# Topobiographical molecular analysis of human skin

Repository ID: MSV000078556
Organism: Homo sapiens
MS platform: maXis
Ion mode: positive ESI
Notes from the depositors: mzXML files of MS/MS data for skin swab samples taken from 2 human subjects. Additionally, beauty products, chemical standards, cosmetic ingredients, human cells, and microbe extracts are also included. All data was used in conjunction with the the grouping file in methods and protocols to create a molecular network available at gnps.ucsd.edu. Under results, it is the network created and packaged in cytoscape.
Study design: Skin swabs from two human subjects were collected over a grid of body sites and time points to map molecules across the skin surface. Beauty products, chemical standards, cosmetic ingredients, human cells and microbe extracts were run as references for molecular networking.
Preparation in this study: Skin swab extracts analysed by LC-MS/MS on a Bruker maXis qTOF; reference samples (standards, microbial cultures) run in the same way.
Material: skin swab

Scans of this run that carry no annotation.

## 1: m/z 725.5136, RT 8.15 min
# m/z	Relative
725.5204	100
723.5187	2
723.4896	2
722.4851	2
721.4739	2
719.4736	2
717.0129	4
557.4102	2
411.3531	2
399.2583	2
377.2149	2
313.2694	2
311.7651	2
221.1399	3
219.1236	2
177.1115	6
175.0907	3
166.0890	3
133.0849	13
131.0708	2
117.0895	3
102.0683	3

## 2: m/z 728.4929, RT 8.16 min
# m/z	Relative
728.5010	60
726.6138	2
726.5214	44
726.0208	85
725.5215	100
725.4464	3
719.4896	3
718.0108	5
717.0072	3
421.2398	3
413.2835	3
377.2161	4
366.1384	3
365.1376	5
290.1637	2
265.1613	3
221.1362	2
193.1166	3
178.1165	2
177.1109	9
141.1612	3
133.0844	17
89.0568	3

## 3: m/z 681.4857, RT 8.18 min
# m/z	Relative
681.4932	100
679.4725	5
678.4579	2
673.9778	3
673.4796	5
672.9803	8
665.4596	2
603.4420	3
495.3684	4
471.3241	2
425.2473	2
397.2224	3
377.2113	3
367.1347	2
366.1382	11
365.1342	37
339.1147	2
338.1065	6
337.1040	23
333.1858	2
227.1264	2
177.1118	3
159.1022	2
141.1176	3
133.0852	17
117.0924	2
113.0573	2
97.0996	2

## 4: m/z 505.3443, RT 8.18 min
# m/z	Relative
505.3480	100
503.3499	5
498.4847	3
491.2841	2
488.3979	3
483.2664	3
468.3573	3
467.8067	3
467.3634	7
467.2865	3
467.2178	4
463.3025	3
458.3730	3
414.2916	3
411.3549	3
409.3492	3
405.3367	4
366.7548	4
365.1308	3
359.7901	3
333.2920	4
309.2757	5
287.2719	3
247.1009	3
245.2262	4
240.2579	4
230.1387	4
199.1309	7
173.0846	3
161.0928	3
159.1155	3
157.0907	4
145.0581	3
143.0822	3
108.0842	3

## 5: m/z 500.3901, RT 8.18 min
# m/z	Relative
497.3659	9
489.7829	5
483.3660	14
467.3618	15
466.3572	49
465.3560	100
459.7873	4
313.2766	9
271.2530	5
245.1266	4
232.1337	4
229.1453	5
227.1228	6
210.1225	8
209.1183	24
197.1182	5
191.1010	5
181.1139	8
173.0767	4
173.0532	5
149.0948	4
145.1108	5
139.1196	6
131.0924	4
130.0724	4
129.0676	5
125.0651	6
123.0787	5
112.0870	8
111.0769	5
108.0904	5
105.0325	5
97.1012	5
97.0640	5
95.0822	5
91.0547	4

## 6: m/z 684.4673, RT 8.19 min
# m/z	Relative
684.4737	63
682.4973	45
681.9968	99
681.4935	100
675.4643	3
674.4885	3
673.4821	4
672.9839	8
666.4744	2
665.4607	4
647.4533	2
603.4422	6
401.2138	2
365.1338	2
341.3324	3
309.1897	3
221.1362	2
177.1106	11
166.0882	2
153.0952	2
146.0936	3
144.0775	3
133.0858	20

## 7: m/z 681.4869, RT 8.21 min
# m/z	Relative
681.4930	82
679.5973	4
679.4544	6
679.3278	4
678.4706	5
678.4396	4
678.3366	8
673.4832	8
672.9490	6
651.9777	7
604.4420	15
603.4438	43
600.4995	4
599.4905	12
598.4930	17
559.4186	5
551.3286	5
517.3521	4
488.3455	4
466.3546	4
441.3383	4
425.3203	5
377.2114	8
367.1422	8
366.1385	35
365.1345	100
338.1053	13
337.1028	48
333.1895	4
227.1297	5
201.1301	5
177.1079	6
175.1493	4
133.0849	16
118.0927	6
102.0648	8

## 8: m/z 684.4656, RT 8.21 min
# m/z	Relative
684.4731	48
682.4981	26
681.9948	47
681.5692	7
681.4924	44
672.9783	10
669.4540	9
657.3632	6
653.4603	7
651.9749	8
651.4530	7
605.4485	10
604.4460	34
603.4435	100
560.4128	13
559.4140	13
557.3810	8
527.3804	7
484.3676	8
483.3597	7
481.3508	15
414.2250	6
413.2146	21
411.1951	8
395.2056	10
366.1415	6
339.1089	8
338.1035	6
313.2721	7
243.1213	12
239.2337	11
227.1261	11
177.1123	8
169.0819	15
133.0859	10
111.0790	5

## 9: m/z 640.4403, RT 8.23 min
# m/z	Relative
640.4460	52
638.4725	43
637.9711	98
637.4675	100
631.9412	3
631.4294	4
629.9614	4
629.4559	11
628.9548	9
561.4231	4
560.4210	16
559.4182	58
377.2130	4
221.1363	4
177.1107	4
133.0850	14
102.0659	2

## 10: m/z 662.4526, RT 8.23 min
# m/z	Relative
662.4597	28
660.4843	40
659.9809	89
659.4824	100
659.4133	5
659.3926	3
653.4480	5
651.9711	6
651.4631	6
650.9660	10
647.4380	4
642.4797	5
582.4887	6
543.3608	5
542.4150	3
541.4069	4
493.3358	4
439.3910	7
421.3809	8
407.2804	4
377.2142	5
365.1388	4
314.2695	4
309.2779	11
309.1783	5
303.2585	4
265.1686	4
221.1302	5
177.1111	6
166.0894	6
133.0860	10
125.0852	3

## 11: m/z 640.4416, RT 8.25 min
# m/z	Relative
640.4438	52
638.4686	51
637.9697	76
637.4679	100
637.3287	4
636.4592	3
631.9396	3
631.4432	3
630.4572	3
629.9496	6
629.4543	11
628.9561	13
623.4694	3
561.4249	3
560.4184	15
559.4155	34
503.3304	3
485.3626	4
421.2389	3
377.2083	4
289.2094	3
221.1382	3
191.1407	3
177.1092	8
166.0925	3
144.0757	5
134.0879	3
133.0850	15
124.0817	4
117.0915	4

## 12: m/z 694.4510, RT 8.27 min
# m/z	Relative
694.4551	100
692.4716	15
691.4646	40
691.4464	36
679.4693	35
663.4480	17
657.4770	12
518.2568	12
510.3800	16
509.3862	11
493.3074	12
484.3730	13
425.2222	12
415.2339	11
401.2309	11
397.2253	27
380.2528	11
379.2466	16
377.2351	18
369.2300	11
360.2429	13
359.2485	11
357.2004	12
337.1024	11
309.2007	12
255.2439	11
248.1553	11
227.1986	11
191.1792	12
189.1695	12
161.9772	11
161.1383	11
129.0676	11
125.0941	19
105.0692	12
92.9828	11

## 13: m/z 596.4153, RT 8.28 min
# m/z	Relative
596.4214	100
594.4438	59
593.9434	85
593.4406	93
588.4016	3
587.9098	4
587.4019	12
586.4304	3
585.9303	10
585.4282	22
584.9281	17
513.3724	3
459.2906	5
458.7838	4
427.3039	3
421.2366	3
411.3553	5
377.2132	6
334.2823	3
314.2437	2
221.1383	5
177.1101	7
155.0969	3
144.0766	3
133.0863	15
102.0665	3

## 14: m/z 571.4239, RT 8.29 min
# m/z	Relative
571.4280	100
569.2985	2
568.0582	2
565.9033	2
565.3896	3
564.4136	5
563.9162	5
563.4131	19
562.9146	23
555.4229	2
540.0107	2
469.3810	2
456.3408	2
436.7784	2
423.3537	3
265.1613	2
235.1269	2
177.1121	3
135.1039	2
133.0843	10
124.0799	3
109.1015	2

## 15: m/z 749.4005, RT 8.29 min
# m/z	Relative
749.4069	100
747.6501	5
747.4623	8
746.6478	5
744.0609	5
743.5532	8
743.0643	9
650.4874	5
649.4797	6
630.4570	10
629.4599	30
503.1476	4
366.1331	4
365.1343	11
357.7839	4
349.7992	4
328.2733	5
327.7611	12
309.2812	7
298.7360	7
289.2352	5
287.1476	4
272.1969	7
270.2225	4
269.7189	12
241.1971	4
240.7358	4
233.1756	5
231.1956	5
223.0908	4
203.1596	4
186.1329	4
175.1454	4
174.1573	5
173.1495	10
115.1108	13

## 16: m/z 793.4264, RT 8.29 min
# m/z	Relative
793.4324	100
791.5479	13
791.4887	6
790.6677	12
790.5737	5
773.5303	5
693.5010	14
692.4995	26
691.5024	10
690.4954	6
677.0619	6
674.4914	20
673.4837	36
636.4844	5
601.4277	6
478.3144	4
449.3210	5
447.3275	6
437.3377	5
393.2994	5
367.2175	7
366.1396	12
365.1354	36
357.1966	5
338.1054	8
309.2824	10
291.0821	5
265.0998	5
254.1447	4
188.1182	5
184.0718	5
149.1331	5
137.0963	4
121.0929	5
109.0973	5
108.0512	5

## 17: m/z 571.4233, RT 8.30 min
# m/z	Relative
571.4289	100
569.4361	1
566.3926	2
565.8982	3
565.3893	6
564.9367	1
564.4216	2
563.9193	4
563.4149	11
562.9151	14
439.2508	1
437.2757	1
436.7793	1
428.2545	1
423.3529	1
385.3582	1
377.2154	1
341.3373	1
339.7199	1
295.6892	1
243.1528	1
239.1477	1
221.1339	1
211.1363	1
177.1111	2
133.0865	5
124.0796	1

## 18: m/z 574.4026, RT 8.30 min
# m/z	Relative
574.4076	80
572.4307	44
571.9305	100
571.4269	91
569.3130	4
565.8923	7
565.3902	12
563.9166	12
563.4172	18
562.9158	28
525.2927	3
469.3462	2
436.7742	2
377.2097	2
341.3372	3
333.1873	2
265.1625	3
254.1415	2
217.0989	2
199.0959	3
178.1167	3
177.1123	5
144.0757	4
133.0844	11
117.0898	2
111.1170	2

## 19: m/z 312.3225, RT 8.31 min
# m/z	Relative
312.3247	100
300.8743	3
270.1540	4
234.1555	3
211.1658	3
209.1483	4
208.1087	2
195.1026	4
191.1819	3
187.1678	3
179.1741	3
178.1005	3
169.1240	2
163.0772	3
161.0928	2
155.1036	3
149.1282	3
149.0601	12
143.1108	3
142.0828	3
135.1132	3
133.1010	3
122.0706	3
105.0357	3

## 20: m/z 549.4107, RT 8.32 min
# m/z	Relative
549.4161	100
547.3937	2
547.3495	2
543.8771	6
543.3806	10
542.4062	3
541.9050	9
541.4025	26
540.9010	39
532.8868	2
525.2847	2
511.3935	4
421.2408	2
415.2594	1
414.7558	3
377.2061	2
333.1895	2
254.1510	2
246.1385	2
245.1395	2
228.1302	3
227.1280	4
221.1342	2
177.1090	3
133.0866	12
124.0773	2
109.0641	2
102.0662	2

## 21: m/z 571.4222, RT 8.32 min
# m/z	Relative
571.4276	100
569.6039	6
569.4558	5
569.4197	7
569.3773	5
569.0347	5
568.8972	5
568.4489	7
566.3944	7
565.8929	12
565.3919	17
563.9246	9
563.4191	12
562.9121	26
554.4043	6
551.4293	8
541.3986	6
539.4269	5
537.4103	7
530.4987	5
465.8694	5
437.2838	5
423.3771	5
355.7927	5
309.2706	6
245.1360	5
183.1020	5
155.0998	5
135.0924	5
133.0847	13
127.0966	5
125.0562	5
123.0457	4
121.1017	5
111.0790	7
107.0903	5

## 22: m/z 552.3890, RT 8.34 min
# m/z	Relative
552.3940	100
550.5111	5
550.4185	42
550.3713	8
549.9174	82
549.5038	7
549.4131	52
549.3737	14
543.8889	10
543.3792	21
542.9113	6
541.9030	22
541.4050	23
540.9042	37
527.9810	6
522.3472	6
519.8874	5
518.8859	6
414.7644	8
333.1795	5
276.1461	6
275.1965	6
269.1452	6
265.1639	8
221.1382	6
210.1154	6
205.0911	10
177.1116	13
166.0919	6
133.0861	17
102.0688	6

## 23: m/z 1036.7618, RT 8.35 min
# m/z	Relative
1036.7704	100
1035.1323	2
1033.7063	2
1032.7158	2
1021.7474	2
1020.7471	3
1019.7483	5
1001.4832	2
823.1315	2
694.5448	2
693.4188	2
637.3422	2
571.4274	2
564.3964	2
455.2457	2
411.2299	2
405.1766	2
401.2205	2
387.2117	2
354.3017	2
335.2010	2
303.0369	2
281.1351	2
279.1951	2
273.1686	2
266.1463	2
261.1428	2
249.1051	2
245.1391	2
237.1463	2
227.0697	2
221.1323	2
177.1183	2
133.0859	4
117.0883	2
115.0796	2

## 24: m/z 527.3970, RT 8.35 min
# m/z	Relative
527.4023	100
525.4019	2
525.2914	3
524.3740	2
524.3662	2
522.3720	3
521.8682	8
521.3646	17
520.4859	2
520.3926	6
519.8901	8
519.4795	2
519.3895	32
518.8881	55
511.4019	2
511.3743	2
499.3512	2
493.3878	4
393.2531	2
392.7504	4
384.2353	4
377.8020	4
377.2166	3
342.3467	2
336.2531	3
326.7046	2
210.1130	3
199.1247	3
177.1106	4
133.0854	13
124.0771	3
117.0908	2
115.0757	2

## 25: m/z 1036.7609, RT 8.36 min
# m/z	Relative
1036.7717	100
1034.7573	2
1034.7040	3
1031.6300	2
1020.7701	2
1019.7468	3
986.5525	2
733.4601	3
699.4998	2
647.1773	2
637.2268	2
462.2376	2
452.3572	2
406.2338	2
401.2404	2
333.2049	2
331.2228	2
318.1548	3
317.2086	4
305.1483	2
299.1834	2
295.2760	2
265.1613	2
265.0674	2
265.0350	2
252.1550	2
238.9899	3
212.1347	3
207.0575	2
183.1154	2
177.1096	5
175.1466	2
169.0438	2
143.0835	3
117.0923	2
89.0605	3

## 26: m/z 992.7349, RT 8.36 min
# m/z	Relative
992.7463	100
989.7457	2
989.6873	2
977.7151	2
976.7149	2
975.7051	3
826.0602	2
787.9736	2
587.4111	2
561.3494	2
535.3636	2
533.3828	2
527.3163	2
522.3790	2
489.3299	2
450.2539	2
442.2784	2
397.2361	2
350.2902	2
344.1812	2
247.1635	2
231.1382	1
221.1116	2
197.1183	2
182.1616	2
175.0987	1
175.0782	1
139.1501	2
137.1312	2
133.0840	2
125.0229	2
117.0944	2
117.0752	1
113.0573	2
108.0511	1
105.0753	2

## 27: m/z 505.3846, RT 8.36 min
# m/z	Relative
505.3880	68
503.3716	5
503.3335	4
499.8559	18
499.3511	25
497.8790	16
497.3790	36
496.8739	100
494.6658	3
488.3603	5
465.2817	3
373.6978	3
373.2132	8
362.2270	5
341.3449	3
333.7858	3
317.7046	3
312.2812	4
297.3239	3
297.2436	3
296.1991	3
243.1510	3
239.1498	4
221.1359	6
177.1117	7
142.0876	3
133.0863	8
127.0742	4
124.0777	3
115.0723	3

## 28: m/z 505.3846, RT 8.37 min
# m/z	Relative
505.3893	100
503.3472	2
503.3122	2
499.8545	14
499.3541	24
498.3732	4
498.1534	2
497.8753	10
497.3771	36
496.8731	68
496.7149	2
488.8665	2
481.2577	2
467.3546	2
466.3498	2
399.8165	2
377.8083	2
373.7174	4
373.2141	3
371.2358	2
370.7389	4
362.7231	3
362.2176	3
341.3412	2
221.1377	2
199.1278	2
177.1112	3
166.0867	2
155.0983	3
133.0862	9

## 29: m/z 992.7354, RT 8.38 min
# m/z	Relative
992.7428	100
989.6945	2
989.6283	2
976.7210	4
975.7161	7
865.6652	2
770.8833	1
694.4658	1
625.4473	2
591.3975	2
522.3969	1
521.3809	2
513.3257	1
507.3210	1
499.3370	1
494.2808	1
479.3494	1
467.3448	1
422.7961	2
416.0657	1
365.1344	3
342.2509	1
313.2303	1
283.2542	2
232.1275	1
211.0934	1
209.1165	2
208.1315	1
198.1438	1
197.2186	1
183.1422	1
165.0941	1
133.0847	5
121.0994	1
117.0892	2
103.0190	1

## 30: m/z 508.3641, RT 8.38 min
# m/z	Relative
508.3665	71
506.3905	53
505.8910	97
505.3867	100
500.3512	30
499.8581	49
499.3523	72
498.8780	7
498.3711	10
497.8737	24
497.3766	57
496.8761	81
488.3610	13
467.3474	11
461.2846	8
437.2417	8
421.2390	7
402.3041	12
380.2877	7
377.2116	14
373.7107	15
373.2164	12
362.2209	11
333.1933	18
331.1646	8
320.1736	7
276.1549	11
243.1516	15
193.7745	10
188.1071	7
177.1120	14
151.0987	10
133.0864	16

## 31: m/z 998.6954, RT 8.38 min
# m/z	Relative
998.7020	100
996.7816	4
996.6422	4
995.7703	7
995.5889	3
995.1129	3
994.7492	17
994.5637	5
993.7576	8
977.7454	4
966.9237	3
839.6058	3
834.4866	3
706.4203	3
703.4343	3
681.4523	3
631.4480	4
605.4136	3
553.4213	3
529.2900	3
473.3570	3
465.3114	3
437.2375	3
428.3329	3
412.2705	4
387.2036	3
365.1344	5
358.3094	3
349.2080	4
295.2280	3
271.2037	3
227.1265	3
221.1587	4
221.1114	3
209.0963	4
117.0685	3

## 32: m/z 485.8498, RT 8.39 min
# m/z	Relative
485.8534	100
483.8744	26
483.3733	18
481.8426	8
481.2667	7
477.8386	39
477.3391	66
476.8803	7
476.3638	22
475.8685	28
475.3674	33
474.8629	53
466.8560	8
466.8052	7
466.3483	7
438.2360	7
385.3663	8
351.6986	13
351.1947	10
348.7190	12
340.7104	9
339.3003	8
221.1364	11
210.1125	7
203.1793	6
195.1358	17
177.1087	7
164.0968	6
153.0946	7
133.0853	11
118.0947	7
115.0752	6
109.0661	8
102.0675	7

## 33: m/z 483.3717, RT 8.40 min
# m/z	Relative
483.3712	59
481.2183	14
478.3499	13
478.3125	12
477.8350	38
477.3396	61
476.8803	9
476.3669	10
475.8658	36
475.3619	46
475.1583	10
474.8596	100
467.3853	8
466.3542	12
465.3788	10
421.8414	9
385.3712	15
379.1674	8
351.2016	27
349.2243	22
348.7236	9
340.7120	8
340.2083	9
276.1570	13
254.1414	12
235.2061	8
221.1369	8
211.1324	8
195.1384	12
177.1115	12
134.0913	8
133.0858	20
131.0696	8
125.0940	8
108.0924	9
102.0673	10

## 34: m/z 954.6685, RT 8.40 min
# m/z	Relative
954.6766	100
952.7324	3
952.6365	4
951.7301	17
951.6655	7
950.7223	18
949.9733	3
949.7241	3
946.1718	3
937.6011	3
691.4828	3
652.1076	3
645.4333	3
605.3845	3
589.4219	3
508.0827	3
475.2580	3
340.2788	3
321.1867	3
310.2783	3
297.2778	3
291.1770	3
269.7097	3
267.1754	3
256.2312	4
243.1788	3
211.1397	3
193.1220	3
179.0675	3
165.1350	4
159.1155	3
150.1009	3
134.9999	3
127.1481	3
117.0922	3
95.0900	3

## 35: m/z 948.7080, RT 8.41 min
# m/z	Relative
948.7188	100
946.6968	4
945.6643	4
932.6891	5
931.6929	8
911.5631	3
909.6073	3
898.7390	3
887.6783	3
841.6298	3
738.5789	3
631.4036	3
563.3956	3
535.3776	3
533.3875	3
501.4143	3
491.4565	4
465.3289	3
395.2377	3
391.2479	3
365.1499	3
345.2849	3
339.0735	3
336.1911	3
283.1723	3
251.1206	3
241.1339	3
219.1383	3
213.1581	3
159.1190	4
133.0850	3
133.0707	3
131.0720	3
127.1078	3
116.0705	3
111.0790	3

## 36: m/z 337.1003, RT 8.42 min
# m/z	Relative
337.1036	100
335.2120	2
321.3146	6
303.3039	7
303.1962	3
275.2494	2
255.2552	2
254.2430	3
240.2284	4
226.2107	2
212.1965	2
209.1828	2
197.1853	2
184.1689	3
177.1654	3
167.1467	3
163.1480	2
156.1378	2
139.1117	2
135.1248	3
133.1010	3
128.1039	2
121.0992	3
114.0892	2
111.0874	2
109.1017	2
97.0618	2
95.0842	3

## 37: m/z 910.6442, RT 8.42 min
# m/z	Relative
910.6501	100
908.7100	4
908.6050	4
907.7110	6
907.6141	3
907.5399	3
906.6981	20
905.7029	2
890.6682	2
880.5638	2
652.3973	2
593.5273	2
581.3795	2
491.3879	2
474.4264	2
462.9005	2
445.3191	2
406.2419	2
365.1385	2
363.1846	2
342.3322	2
329.1059	2
319.1414	2
299.1972	2
247.1354	2
231.2047	2
219.1383	2
195.1387	2
187.1134	2
184.0799	3
183.1155	2
171.1285	2
161.0903	2
136.0392	2
119.0864	2
115.1065	2

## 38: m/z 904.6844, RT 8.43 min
# m/z	Relative
904.6904	100
902.6320	1
902.5474	1
902.1153	1
901.6450	2
895.9395	1
888.6680	3
887.6678	5
790.4420	1
789.5089	1
722.6108	1
591.3959	2
557.5731	1
535.3221	1
519.3480	1
513.3665	1
459.2801	1
397.2400	1
385.3687	2
347.2381	1
341.3477	2
338.1002	1
278.2258	1
276.1339	1
270.1572	1
265.1644	1
226.9468	1
222.1445	1
215.2035	1
203.1482	1
192.0735	1
177.1122	3
151.1134	1
145.0964	1
121.0644	1
113.0573	2

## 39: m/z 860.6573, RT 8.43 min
# m/z	Relative
860.6649	100
858.6345	3
857.5205	2
845.6556	2
844.6456	3
843.6381	7
794.5837	2
663.3965	1
603.4896	1
519.3604	3
500.2350	1
479.2625	2
463.2853	2
429.4035	2
425.3346	2
387.3173	2
385.2268	1
365.1346	1
347.2223	1
341.3434	4
309.1810	2
265.1560	1
241.1925	1
237.1432	1
233.2314	1
233.1677	2
227.9363	1
227.1955	4
206.0345	1
195.1219	2
177.1201	1
151.1281	2
133.0840	3
125.0962	2
119.0842	1
117.0904	1

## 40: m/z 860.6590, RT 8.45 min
# m/z	Relative
860.6659	100
859.1031	1
857.6708	1
857.5894	1
845.6495	3
844.6406	4
843.6375	8
643.4903	1
589.4075	1
571.2990	1
571.1707	1
525.3276	1
521.3888	1
489.3537	3
467.3896	1
467.3337	1
430.3764	1
404.2686	1
385.3668	1
381.1987	1
355.2452	1
341.3415	1
309.1900	1
265.1662	2
263.1417	1
261.1170	1
253.0555	1
221.1352	1
203.1793	1
193.0750	1
177.1121	3
175.1281	1
173.1604	1
160.1177	1
147.1102	1
133.0849	1
